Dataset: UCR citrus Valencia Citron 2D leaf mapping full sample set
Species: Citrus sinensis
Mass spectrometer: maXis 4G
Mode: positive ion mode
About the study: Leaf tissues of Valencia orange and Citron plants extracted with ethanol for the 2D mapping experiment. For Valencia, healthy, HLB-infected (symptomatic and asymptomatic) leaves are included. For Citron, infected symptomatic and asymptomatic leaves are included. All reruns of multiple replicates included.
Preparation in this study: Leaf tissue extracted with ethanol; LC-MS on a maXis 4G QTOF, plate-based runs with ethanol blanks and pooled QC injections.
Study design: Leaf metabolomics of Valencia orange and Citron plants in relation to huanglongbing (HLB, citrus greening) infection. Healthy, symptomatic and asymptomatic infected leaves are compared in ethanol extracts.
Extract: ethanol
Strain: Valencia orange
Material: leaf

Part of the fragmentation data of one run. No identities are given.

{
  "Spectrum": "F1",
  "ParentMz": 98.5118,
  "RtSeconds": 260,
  "mz": [86.0033, 87.0034, 87.9417, 88.0018, 89.9393, 95.0119, 96.0087, 97.0068],
  "intensity": [43, 999, 71, 43, 30, 59, 841, 57]
}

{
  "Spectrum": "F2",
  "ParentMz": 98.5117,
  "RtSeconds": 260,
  "mz": [77.9984, 82.9931, 87.0038, 90.9481, 95.0106, 96.0093, 96.1033, 97.0093],
  "intensity": [38, 38, 862, 57, 107, 999, 44, 71]
}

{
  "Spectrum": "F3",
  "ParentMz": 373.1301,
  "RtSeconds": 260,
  "mz": [153.0212, 162.0713, 181.0159, 205.0179, 205.0485, 207.0644, 219.0218, 225.8802, 227.8701, 286.0836, 300.0917, 315.0826, 324.8882, 327.0503, 335.1653, 342.0722, 342.0938, 342.6595, 343.0813, 344.0867, 350.2174, 357.0978, 358.1057, 360.0741, 360.1064, 365.0655, 371.1931, 373.1313],
  "intensity": [32, 22, 17, 17, 20, 20, 18, 18, 17, 46, 21, 71, 19, 40, 18, 34, 23, 30, 362, 55, 20, 56, 97, 27, 24, 19, 18, 999]
}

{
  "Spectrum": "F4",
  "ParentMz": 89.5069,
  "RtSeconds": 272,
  "mz": [77.0010, 77.9987, 86.0057, 86.9270, 87.0035, 88.0029],
  "intensity": [24, 104, 91, 21, 999, 30]
}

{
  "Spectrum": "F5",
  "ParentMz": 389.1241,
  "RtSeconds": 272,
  "mz": [138.0483, 181.0483, 183.0447, 188.0460, 197.8935, 230.0591, 259.0608, 261.1013, 280.9170, 294.8963, 296.0237, 310.0744, 312.0131, 313.0717, 313.8611, 316.0584, 317.0733, 317.3532, 320.9328, 331.0867, 339.0499, 345.0968, 359.0743, 360.0781, 363.9332, 374.1027, 375.1089, 389.1283],
  "intensity": [95, 77, 77, 68, 77, 80, 83, 74, 74, 74, 74, 71, 89, 89, 95, 111, 77, 83, 126, 80, 68, 89, 670, 141, 71, 151, 129, 999]
}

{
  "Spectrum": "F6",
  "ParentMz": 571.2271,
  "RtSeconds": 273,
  "mz": [99.0433, 117.0696, 131.0847, 147.0546, 148.0745, 159.1155, 160.0950, 160.1194, 164.0461, 177.0541, 177.1265, 199.1214, 201.1257, 249.1247, 313.1645, 323.1778, 324.1880, 330.1983, 340.1097, 467.2631, 468.2121, 471.5687, 498.3018, 518.3746, 527.2480, 568.2983, 569.2867, 571.2313],
  "intensity": [17, 89, 32, 26, 18, 215, 17, 48, 16, 22, 106, 18, 16, 16, 16, 251, 28, 18, 16, 17, 16, 15, 21, 16, 20, 34, 18, 999]
}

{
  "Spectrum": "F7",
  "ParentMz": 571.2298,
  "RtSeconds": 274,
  "mz": [109.0295, 117.0682, 127.0394, 129.0665, 131.0870, 147.0549, 147.1191, 159.1159, 160.1205, 177.0600, 177.1287, 195.1179, 267.1415, 285.1376, 305.1394, 305.1634, 323.1768, 323.2228, 324.1782, 325.1758, 365.1854, 407.1702, 437.4672, 470.1908, 510.0363, 514.4259, 527.2518, 571.2290],
  "intensity": [11, 73, 11, 9, 8, 28, 11, 179, 28, 7, 42, 7, 9, 7, 10, 9, 182, 7, 50, 13, 9, 7, 7, 9, 7, 7, 12, 999]
}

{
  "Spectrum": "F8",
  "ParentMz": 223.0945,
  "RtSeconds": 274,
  "mz": [107.9504, 111.9818, 115.9757, 123.9529, 129.9902, 140.9836, 141.9573, 143.8934, 148.9745, 155.9708, 156.9613, 157.9327, 157.9727, 159.9687, 176.9381, 179.9835, 198.9703, 201.9797, 202.1052, 213.9879, 223.0960],
  "intensity": [49, 47, 47, 37, 49, 62, 340, 49, 89, 42, 52, 57, 64, 79, 52, 39, 54, 52, 59, 39, 999]
}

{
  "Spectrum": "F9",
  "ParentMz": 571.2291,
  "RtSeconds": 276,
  "mz": [131.0760, 148.1159, 152.1090, 159.1182, 160.1362, 177.1280, 195.0326, 210.8812, 213.8929, 234.1138, 305.1650, 306.2122, 319.1235, 323.1751, 324.1844, 369.1051, 376.0694, 397.1337, 447.1278, 486.7403, 500.9744, 503.0262, 506.0706, 509.2990, 527.2381, 547.9855, 569.2852, 571.2296],
  "intensity": [139, 102, 130, 249, 110, 241, 102, 122, 106, 106, 159, 106, 118, 546, 135, 130, 118, 114, 98, 98, 106, 122, 114, 98, 122, 159, 204, 999]
}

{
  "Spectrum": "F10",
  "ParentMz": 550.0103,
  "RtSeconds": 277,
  "mz": [115.9608, 133.9720, 200.0302, 207.0675, 209.0711, 210.9321, 215.9955, 235.1027, 244.1512, 247.9340, 300.1135, 345.1210, 370.0558, 373.1282, 376.3714, 401.0835, 402.1485, 405.7121, 434.0124, 470.9795, 488.2880, 526.9943, 527.4946, 527.5679, 537.0056, 537.4949, 538.5025, 548.3261],
  "intensity": [144, 169, 108, 108, 104, 100, 100, 116, 96, 241, 100, 88, 96, 96, 136, 96, 140, 116, 92, 197, 92, 999, 257, 96, 148, 185, 116, 96]
}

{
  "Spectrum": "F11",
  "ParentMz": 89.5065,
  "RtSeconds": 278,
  "mz": [77.9990, 81.9979, 82.9954, 86.0119, 87.0038],
  "intensity": [95, 21, 24, 41, 999]
}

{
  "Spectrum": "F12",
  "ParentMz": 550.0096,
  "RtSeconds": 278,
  "mz": [108.9587, 113.9652, 115.9590, 133.0998, 133.9712, 143.9705, 188.0693, 189.1827, 217.0384, 247.9163, 285.9786, 293.0038, 300.1727, 315.1378, 359.0430, 365.8817, 411.9332, 433.9413, 445.8669, 452.5383, 481.1702, 503.1771, 512.3208, 526.0020, 526.9922, 527.4913, 527.8081, 537.4750],
  "intensity": [45, 67, 186, 52, 179, 43, 60, 40, 47, 45, 47, 54, 54, 50, 50, 49, 49, 47, 45, 43, 41, 43, 47, 45, 999, 160, 56, 60]
}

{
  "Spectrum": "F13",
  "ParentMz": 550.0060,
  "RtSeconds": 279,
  "mz": [115.9610, 121.0960, 132.9795, 133.9683, 134.9716, 151.9800, 262.0686, 265.0781, 275.0072, 291.0051, 299.8645, 326.1073, 367.0716, 405.2596, 410.7811, 420.4073, 441.7894, 462.1155, 514.4854, 518.0099, 520.7036, 525.9848, 526.5869, 526.9933, 527.4904, 528.0175, 542.5027, 548.2128],
  "intensity": [256, 108, 108, 394, 97, 137, 97, 93, 104, 108, 89, 89, 97, 93, 137, 97, 100, 123, 89, 167, 93, 160, 130, 999, 223, 145, 97, 89]
}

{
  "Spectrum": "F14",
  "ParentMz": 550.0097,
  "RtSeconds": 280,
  "mz": [133.9675, 165.0241, 166.0282, 167.9570, 202.9407, 251.0686, 255.1539, 311.0376, 356.6997, 363.0603, 401.0961, 403.0362, 412.8074, 431.9477, 446.0356, 458.6749, 461.7593, 463.9982, 474.0224, 486.4999, 492.8950, 525.9783, 526.9932, 527.4872, 527.9872, 528.4681, 536.9797, 539.4857],
  "intensity": [218, 57, 133, 59, 50, 50, 72, 57, 50, 57, 63, 52, 79, 59, 61, 52, 63, 55, 65, 57, 59, 57, 999, 129, 61, 72, 55, 68]
}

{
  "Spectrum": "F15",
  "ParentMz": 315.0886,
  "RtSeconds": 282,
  "mz": [123.0057, 126.9829, 134.9854, 148.9266, 149.0647, 178.0413, 193.1238, 218.8484, 222.8991, 228.0147, 232.8523, 240.8684, 254.0632, 255.0610, 256.8674, 261.1548, 273.0191, 279.7670, 282.0526, 285.0457, 289.9286, 294.8701, 301.0695, 310.8965, 311.8893, 313.1704, 313.2076, 315.0889],
  "intensity": [69, 51, 54, 74, 44, 82, 64, 74, 44, 51, 41, 49, 223, 49, 46, 108, 41, 46, 103, 87, 74, 56, 136, 56, 85, 69, 54, 999]
}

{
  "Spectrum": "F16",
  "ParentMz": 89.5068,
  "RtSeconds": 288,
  "mz": [77.9983, 86.0058, 87.0039],
  "intensity": [48, 50, 999]
}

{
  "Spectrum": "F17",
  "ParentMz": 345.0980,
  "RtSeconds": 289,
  "mz": [135.0429, 155.9811, 169.0104, 177.9699, 178.9859, 181.0137, 190.8783, 215.0644, 224.8937, 236.0364, 275.0851, 284.0663, 285.0716, 294.9409, 297.0403, 302.0750, 311.9091, 312.0670, 313.0727, 314.0746, 321.9758, 325.8865, 327.1909, 328.0935, 330.0747, 331.0742, 343.1184, 345.1002],
  "intensity": [39, 26, 27, 31, 31, 126, 34, 28, 28, 45, 34, 194, 164, 28, 58, 39, 29, 56, 723, 144, 31, 38, 33, 75, 201, 32, 969, 999]
}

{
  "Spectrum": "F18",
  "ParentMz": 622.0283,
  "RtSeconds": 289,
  "mz": [133.0842, 180.9680, 207.0648, 225.0532, 243.0490, 247.9303, 254.9275, 267.0729, 287.9459, 289.9460, 289.9737, 290.9256, 307.1100, 309.9470, 311.9478, 329.9764, 346.0062, 378.9699, 379.2283, 400.1590, 406.0650, 433.4774, 512.5831, 540.0009, 540.5362, 542.6920, 614.6757, 622.0275],
  "intensity": [42, 45, 42, 42, 44, 70, 42, 42, 52, 55, 45, 148, 45, 42, 62, 42, 52, 54, 54, 60, 50, 50, 79, 89, 49, 60, 54, 999]
}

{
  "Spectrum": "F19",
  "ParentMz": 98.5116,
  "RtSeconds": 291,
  "mz": [77.9974, 86.0049, 86.9537, 86.9783, 87.0039, 88.0066, 90.9470, 95.9134, 96.0082, 96.9975],
  "intensity": [64, 136, 54, 136, 757, 128, 168, 136, 999, 39]
}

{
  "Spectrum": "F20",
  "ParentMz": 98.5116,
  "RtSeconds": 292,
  "mz": [77.9967, 86.0076, 87.0029, 87.0617, 87.0856, 87.9191, 88.0030, 90.9470, 96.0093],
  "intensity": [125, 309, 999, 49, 224, 103, 148, 125, 985]
}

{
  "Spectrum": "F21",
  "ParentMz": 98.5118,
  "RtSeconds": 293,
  "mz": [77.9976, 86.0076, 87.0041, 88.0026, 89.9416, 95.0091, 95.8825, 96.0093, 96.1001],
  "intensity": [113, 46, 999, 20, 24, 79, 25, 516, 38]
}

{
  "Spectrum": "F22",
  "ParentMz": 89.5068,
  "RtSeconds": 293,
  "mz": [77.9991, 86.0031, 87.0037],
  "intensity": [106, 39, 999]
}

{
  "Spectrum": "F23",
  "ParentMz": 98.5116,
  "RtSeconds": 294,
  "mz": [86.0071, 87.0037, 87.0257, 88.0043, 90.9505, 95.0099, 96.0081],
  "intensity": [25, 999, 44, 47, 20, 55, 416]
}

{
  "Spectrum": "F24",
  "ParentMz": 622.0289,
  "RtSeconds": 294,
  "mz": [107.0869, 145.1524, 155.0938, 167.9337, 182.0295, 183.9592, 190.8848, 204.9701, 225.9257, 229.9468, 265.7778, 274.9273, 277.0951, 288.9335, 314.0016, 331.9842, 336.9550, 337.7188, 349.9537, 431.9741, 477.9859, 480.2989, 511.2751, 539.7446, 540.0096, 558.0349, 579.2917, 622.0285],
  "intensity": [53, 47, 52, 45, 57, 47, 66, 47, 48, 73, 55, 43, 52, 55, 60, 45, 66, 43, 50, 45, 57, 58, 68, 58, 138, 61, 52, 999]
}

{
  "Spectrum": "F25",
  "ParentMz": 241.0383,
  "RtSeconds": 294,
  "mz": [99.9420, 146.9642, 153.9903, 159.9669, 162.0030, 163.0767, 177.9804, 183.9710, 189.0050, 193.9702, 199.0321, 200.0347, 200.9761, 201.9740, 204.0823, 212.0581, 216.9815, 218.0332, 221.0245, 222.0198, 222.0756, 223.0242, 228.2301, 229.8904, 230.0223, 231.0251, 233.0155, 237.8345],
  "intensity": [73, 78, 62, 115, 115, 70, 140, 90, 143, 62, 64, 78, 64, 62, 70, 109, 73, 76, 64, 999, 84, 118, 87, 67, 67, 157, 62, 70]
}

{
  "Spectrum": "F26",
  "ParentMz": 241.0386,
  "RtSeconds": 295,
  "mz": [81.0699, 99.9634, 156.9906, 165.9798, 171.0634, 172.9906, 176.9849, 177.9402, 177.9775, 189.0025, 195.9673, 200.9763, 201.9772, 205.0188, 211.0874, 219.0199, 220.0197, 222.0189, 222.2231, 223.0019, 230.0255, 231.0222, 231.9657, 233.9172],
  "intensity": [107, 62, 124, 84, 129, 107, 71, 71, 120, 284, 258, 191, 226, 71, 151, 62, 182, 999, 164, 178, 84, 422, 98, 80]
}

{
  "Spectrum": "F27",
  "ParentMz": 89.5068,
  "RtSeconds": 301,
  "mz": [77.9979, 86.0064, 87.0037, 87.1168],
  "intensity": [81, 98, 999, 20]
}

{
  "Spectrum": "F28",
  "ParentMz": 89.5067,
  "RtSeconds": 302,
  "mz": [77.9976, 82.9972, 86.0055, 87.0036],
  "intensity": [146, 31, 57, 999]
}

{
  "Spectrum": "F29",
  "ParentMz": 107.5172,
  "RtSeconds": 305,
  "mz": [86.0064, 89.9613, 95.0122, 96.0055, 97.9529, 100.0183, 104.0032, 105.0139],
  "intensity": [818, 575, 999, 696, 696, 999, 333, 787]
}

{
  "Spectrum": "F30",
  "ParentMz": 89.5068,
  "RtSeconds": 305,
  "mz": [77.9986, 86.0052, 87.0036],
  "intensity": [59, 45, 999]
}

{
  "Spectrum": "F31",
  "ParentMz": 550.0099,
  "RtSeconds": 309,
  "mz": [74.9202, 115.9586, 117.0010, 133.9705, 160.9840, 177.0532, 184.9555, 194.0900, 240.0056, 247.9359, 250.9275, 320.9565, 354.6711, 360.0024, 393.9071, 403.1431, 406.0387, 415.7859, 431.9478, 480.2422, 485.8987, 500.0965, 525.3459, 526.9918, 527.4937, 529.7028, 531.9941, 538.4996],
  "intensity": [70, 127, 70, 83, 73, 92, 73, 78, 83, 148, 92, 86, 86, 73, 113, 75, 132, 86, 81, 89, 97, 73, 92, 999, 299, 81, 78, 113]
}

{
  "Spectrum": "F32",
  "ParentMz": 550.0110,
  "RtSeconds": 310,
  "mz": [115.9597, 133.9714, 166.9412, 185.9526, 245.9260, 277.9609, 291.9425, 304.9259, 322.2854, 380.7494, 394.4703, 431.4957, 435.9992, 437.0248, 441.3951, 449.1663, 453.9673, 455.8967, 458.7806, 470.2673, 491.4698, 496.9722, 500.4103, 510.5068, 526.0021, 526.9920, 527.5016, 538.4877],
  "intensity": [381, 129, 65, 116, 58, 85, 71, 58, 62, 56, 60, 58, 60, 60, 60, 58, 89, 60, 56, 58, 62, 58, 71, 56, 74, 999, 207, 58]
}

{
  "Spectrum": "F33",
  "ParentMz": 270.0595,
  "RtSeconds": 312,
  "mz": [91.9450, 153.0662, 165.0556, 166.0003, 175.9953, 187.0377, 188.0119, 188.9988, 191.9984, 193.9997, 212.0277, 218.0219, 224.0076, 230.0338, 236.0248, 237.0188, 238.9959, 243.7756, 250.0418, 250.7158, 251.0390, 251.3021, 252.0363, 258.0552, 258.9010, 259.0515, 261.0635, 264.9143],
  "intensity": [51, 46, 34, 31, 57, 38, 31, 75, 35, 41, 66, 35, 35, 52, 64, 35, 40, 52, 78, 70, 999, 40, 55, 43, 34, 41, 41, 55]
}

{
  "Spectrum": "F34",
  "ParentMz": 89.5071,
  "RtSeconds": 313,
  "mz": [77.9997, 86.0008, 87.0040],
  "intensity": [60, 21, 999]
}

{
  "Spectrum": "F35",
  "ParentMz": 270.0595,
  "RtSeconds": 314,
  "mz": [132.9476, 149.0845, 154.0408, 199.0139, 202.0140, 203.0079, 211.0082, 216.1253, 219.0466, 221.0245, 222.0170, 223.0132, 232.0211, 236.0159, 238.0652, 239.0280, 241.0383, 242.0522, 244.0321, 246.1207, 251.0412, 253.0302, 253.1054, 255.0295, 258.0198, 259.0482, 260.0423, 262.9376],
  "intensity": [38, 38, 41, 38, 47, 59, 54, 40, 43, 91, 122, 57, 41, 157, 49, 41, 47, 51, 49, 51, 999, 94, 54, 51, 44, 51, 91, 47]
}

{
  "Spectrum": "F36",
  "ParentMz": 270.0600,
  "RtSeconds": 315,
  "mz": [113.9613, 157.0683, 164.9903, 169.0098, 173.0119, 183.9880, 193.9922, 200.9875, 205.0056, 217.0180, 222.0158, 224.0138, 233.0370, 236.0153, 236.0663, 239.0082, 241.0030, 242.0310, 242.2588, 243.0324, 244.0222, 248.0273, 250.0457, 251.0402, 251.0739, 252.0445, 253.0412, 254.0490],
  "intensity": [24, 23, 27, 31, 31, 24, 25, 25, 28, 31, 41, 23, 23, 81, 31, 23, 35, 43, 28, 28, 68, 27, 75, 999, 34, 45, 48, 26]
}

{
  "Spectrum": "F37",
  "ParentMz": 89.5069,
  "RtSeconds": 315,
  "mz": [77.9969, 86.0072, 87.0038, 88.0051],
  "intensity": [106, 26, 999, 41]
}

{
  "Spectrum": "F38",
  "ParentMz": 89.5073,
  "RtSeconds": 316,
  "mz": [76.9977, 77.9980, 83.0700, 86.0057, 87.0037, 87.0966, 88.0051],
  "intensity": [31, 87, 22, 107, 999, 28, 23]
}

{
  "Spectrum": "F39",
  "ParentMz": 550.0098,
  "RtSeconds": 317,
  "mz": [95.0095, 115.9607, 129.9328, 133.9755, 145.0312, 155.9695, 256.0003, 313.1304, 343.1310, 366.1006, 371.7916, 382.2588, 408.0019, 410.8534, 418.1706, 420.0323, 436.9387, 439.5061, 481.1286, 507.5046, 512.9634, 517.9851, 525.9944, 526.9958, 527.1096, 529.4859, 536.9850, 538.5007],
  "intensity": [76, 546, 76, 76, 112, 68, 68, 68, 103, 106, 100, 71, 85, 73, 79, 115, 82, 73, 76, 68, 73, 112, 109, 999, 85, 71, 79, 156]
}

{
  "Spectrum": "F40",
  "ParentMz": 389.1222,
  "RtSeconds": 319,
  "mz": [118.0398, 132.9707, 189.0126, 189.0562, 190.0705, 248.9306, 267.0598, 283.0620, 288.0616, 306.3817, 312.0657, 313.0693, 316.0454, 326.0755, 329.0722, 331.0843, 332.0819, 334.0667, 341.0610, 355.0783, 356.0858, 359.0782, 374.1004, 374.1318, 375.1079, 376.0977, 387.2377, 389.1259],
  "intensity": [31, 30, 36, 38, 44, 30, 28, 34, 61, 36, 44, 141, 51, 42, 37, 421, 56, 30, 57, 45, 174, 30, 78, 30, 41, 59, 34, 999]
}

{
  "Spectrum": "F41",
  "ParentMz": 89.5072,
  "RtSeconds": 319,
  "mz": [77.9997, 86.0070, 86.8825, 87.0035],
  "intensity": [95, 62, 27, 999]
}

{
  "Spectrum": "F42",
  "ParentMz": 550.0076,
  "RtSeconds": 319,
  "mz": [115.9580, 122.1099, 133.9689, 144.9529, 172.8643, 177.0458, 220.9792, 221.1040, 247.9331, 250.9064, 254.9672, 256.9683, 260.8990, 274.9073, 299.8961, 429.2831, 434.7482, 436.5347, 445.0196, 469.9785, 495.4670, 496.3262, 499.8932, 513.0662, 526.0195, 526.9952, 527.4838, 529.1921],
  "intensity": [415, 126, 83, 90, 87, 83, 83, 87, 137, 87, 97, 87, 87, 97, 87, 108, 97, 119, 94, 90, 94, 105, 97, 90, 119, 999, 112, 101]
}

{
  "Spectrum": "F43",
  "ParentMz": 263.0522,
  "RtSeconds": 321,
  "mz": [121.9821, 123.1083, 146.9734, 202.1095, 204.9738, 205.0144, 206.1225, 208.9932, 213.0093, 220.0193, 221.0085, 221.9679, 222.0322, 227.9138, 227.9627, 235.0242, 235.0787, 235.2527, 240.9380, 241.0513, 243.0349, 243.9884, 244.0301, 244.0704, 245.0366, 253.0356, 254.9659, 261.0602],
  "intensity": [51, 53, 77, 49, 56, 77, 93, 77, 74, 67, 58, 65, 49, 56, 77, 65, 79, 63, 95, 53, 84, 93, 999, 93, 105, 51, 49, 121]
}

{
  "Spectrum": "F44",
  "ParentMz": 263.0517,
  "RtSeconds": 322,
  "mz": [126.9347, 153.0137, 153.0495, 160.9932, 165.0564, 174.9682, 187.9926, 194.9984, 199.0388, 201.0169, 208.0573, 210.0069, 215.0367, 219.9844, 220.0101, 224.0197, 225.9409, 226.9217, 229.0126, 235.0122, 236.0276, 243.0533, 244.0314, 244.1924, 252.0465, 253.0416, 254.0419, 260.0635],
  "intensity": [71, 74, 65, 102, 108, 68, 83, 126, 65, 71, 74, 83, 65, 65, 96, 117, 62, 83, 68, 71, 102, 92, 999, 71, 71, 83, 62, 77]
}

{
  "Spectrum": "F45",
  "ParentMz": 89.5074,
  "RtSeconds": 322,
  "mz": [86.0047, 87.0039],
  "intensity": [92, 999]
}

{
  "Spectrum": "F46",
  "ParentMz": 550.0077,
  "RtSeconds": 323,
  "mz": [84.0440, 115.9621, 117.9615, 133.9713, 137.0638, 152.0748, 185.9503, 215.8956, 247.8931, 299.9251, 305.9750, 317.9765, 378.9327, 383.1451, 411.9425, 417.0334, 427.4090, 454.0553, 466.6659, 472.9459, 485.9351, 490.0471, 525.9924, 526.9922, 527.4951, 528.2421, 531.0115, 538.4969],
  "intensity": [55, 110, 68, 75, 75, 70, 55, 77, 72, 53, 53, 61, 72, 64, 72, 53, 72, 57, 57, 83, 59, 59, 64, 999, 379, 72, 90, 123]
}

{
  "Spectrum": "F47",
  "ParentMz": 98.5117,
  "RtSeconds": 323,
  "mz": [77.9991, 82.9966, 86.0066, 87.0032, 87.0285, 90.9378, 92.0016, 95.0097, 96.0091, 97.0094],
  "intensity": [127, 70, 103, 999, 37, 33, 52, 52, 566, 54]
}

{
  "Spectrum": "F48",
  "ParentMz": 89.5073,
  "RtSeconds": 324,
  "mz": [77.9984, 86.0069, 87.0033, 87.0762],
  "intensity": [32, 125, 999, 25]
}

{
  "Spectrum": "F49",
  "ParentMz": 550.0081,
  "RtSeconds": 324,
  "mz": [91.0643, 115.9616, 119.0495, 133.9682, 206.8842, 234.9546, 319.9396, 320.9145, 321.9348, 329.1353, 333.0842, 336.9134, 362.9436, 366.3226, 376.4268, 419.8499, 461.2970, 465.0803, 480.7237, 508.8951, 517.5360, 519.0027, 526.0007, 526.9935, 527.4486, 527.4874, 527.9910, 538.4932],
  "intensity": [74, 329, 66, 279, 66, 74, 77, 68, 66, 66, 68, 68, 82, 112, 96, 68, 110, 71, 85, 71, 93, 85, 107, 999, 68, 145, 71, 131]
}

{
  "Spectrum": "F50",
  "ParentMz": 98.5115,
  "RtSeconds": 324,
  "mz": [86.0039, 87.0040, 87.0654, 90.9464, 91.9438, 95.0112, 96.0092, 96.1168],
  "intensity": [20, 999, 29, 20, 23, 33, 795, 41]
}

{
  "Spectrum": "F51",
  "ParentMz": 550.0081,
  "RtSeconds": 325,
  "mz": [100.9988, 115.9582, 133.9691, 134.0411, 174.9280, 227.9282, 247.9321, 248.9162, 250.9082, 267.9822, 286.0860, 335.1696, 396.0568, 404.2272, 407.3392, 413.1249, 417.6654, 436.8884, 438.9013, 441.7744, 476.1483, 493.4872, 503.4279, 517.9900, 519.3660, 526.9920, 527.4899, 527.9934],
  "intensity": [70, 306, 221, 70, 65, 77, 89, 70, 79, 94, 77, 108, 89, 72, 65, 70, 79, 101, 67, 72, 67, 79, 65, 65, 67, 999, 258, 130]
}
